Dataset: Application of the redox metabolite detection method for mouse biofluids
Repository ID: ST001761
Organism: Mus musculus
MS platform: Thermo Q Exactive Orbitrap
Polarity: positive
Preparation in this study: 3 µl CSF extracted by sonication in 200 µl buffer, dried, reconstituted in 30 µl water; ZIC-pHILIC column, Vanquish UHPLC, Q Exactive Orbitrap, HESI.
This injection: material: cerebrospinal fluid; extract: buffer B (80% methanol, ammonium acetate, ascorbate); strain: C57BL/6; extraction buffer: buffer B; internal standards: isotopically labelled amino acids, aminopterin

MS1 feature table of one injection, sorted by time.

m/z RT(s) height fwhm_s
203.955 592 3.3e4 45
197.008 592 3.3e4 41
275.258 592 2.9e4 11
278.247 592 2.8e4 30
236.059 592 2.6e4 15
374.903 592 2.4e4 15
240.010 592 2.3e4 9
489.360 592 2.2e4 20
154.086 592 2.1e4 20
155.982 592 2.1e4 12
254.175 592 2.1e4 30
210.112 592 2.0e4 11
183.138 592 2.0e4 15
354.285 592 2.0e4 18
127.112 592 1.9e4 20
205.001 593 6.2e4 14
473.189 593 5.0e4 13
464.143 593 2.8e4 18
206.003 593 2.7e4 11
130.933 593 2.7e4 26
222.999 593 2.3e4 9
220.919 593 2.3e4 29
175.112 593 2.2e4 11
452.394 593 2.1e4 18
143.048 595 3.2e4 20
206.067 595 2.9e4 11
405.299 595 2.2e4 10
186.185 595 2.2e4 46
173.021 596 5.7e4 13
216.985 596 3.9e4 11
685.202 596 3.1e4 35
120.044 596 2.4e4 12
759.220 596 2.2e4 9
137.984 598 3.5e4 53
404.235 598 2.3e4 26
195.003 599 2.9e4 11
185.117 599 2.3e4 10
226.097 599 2.3e4 35
112.095 599 2.2e4 15
141.139 601 5.4e4 116
223.119 601 5.1e4 15
74.099 601 3.6e4 7
612.181 601 2.8e4 51
251.070 601 2.6e4 16
127.075 601 2.5e4 52
193.008 603 7.4e4 17
125.038 603 5.3e4 90
124.041 603 4.4e4 61
208.191 603 3.7e4 52
160.120 603 2.9e4 22
158.165 603 2.4e4 48
203.143 603 2.3e4 18
268.190 603 2.2e4 27
265.992 603 2.2e4 10
115.123 605 6.5e4 90
122.006 605 5.5e4 81
263.111 605 5.3e4 13
234.025 605 5.1e4 11
140.118 605 4.8e4 136
274.910 605 2.9e4 36
139.075 605 2.4e4 57
138.055 605 2.4e4 49
298.101 607 8.8e4 13
216.014 607 4.8e4 13
232.017 607 4.0e4 20
237.996 607 3.8e4 9
362.211 607 3.5e4 49
221.998 607 3.4e4 15
110.071 607 3.3e4 19
588.446 607 3.3e4 26
250.015 607 3.1e4 18
457.158 607 2.8e4 9
74.098 610 8.2e4 31
197.008 610 4.2e4 35
114.066 610 4.2e4 13
320.082 610 3.2e4 9
188.053 612 7.8e4 18
96.957 612 4.7e4 82
226.936 612 4.1e4 60
268.893 612 3.7e4 22
432.238 612 2.4e4 13
186.944 614 9.0e4 71
234.917 614 5.6e4 62
120.972 614 5.0e4 54
198.112 614 4.0e4 66
253.179 614 2.9e4 9
206.067 614 2.8e4 15
202.069 614 2.7e4 11
556.441 614 2.6e4 20
230.175 614 2.5e4 9
176.067 614 2.5e4 9
477.397 614 2.5e4 18
140.959 614 2.4e4 9
157.122 614 2.2e4 9
109.101 614 2.2e4 11
220.133 614 2.2e4 11
162.929 616 7.7e4 77
193.122 616 2.8e4 11
220.919 616 2.8e4 20
120.044 616 2.5e4 9
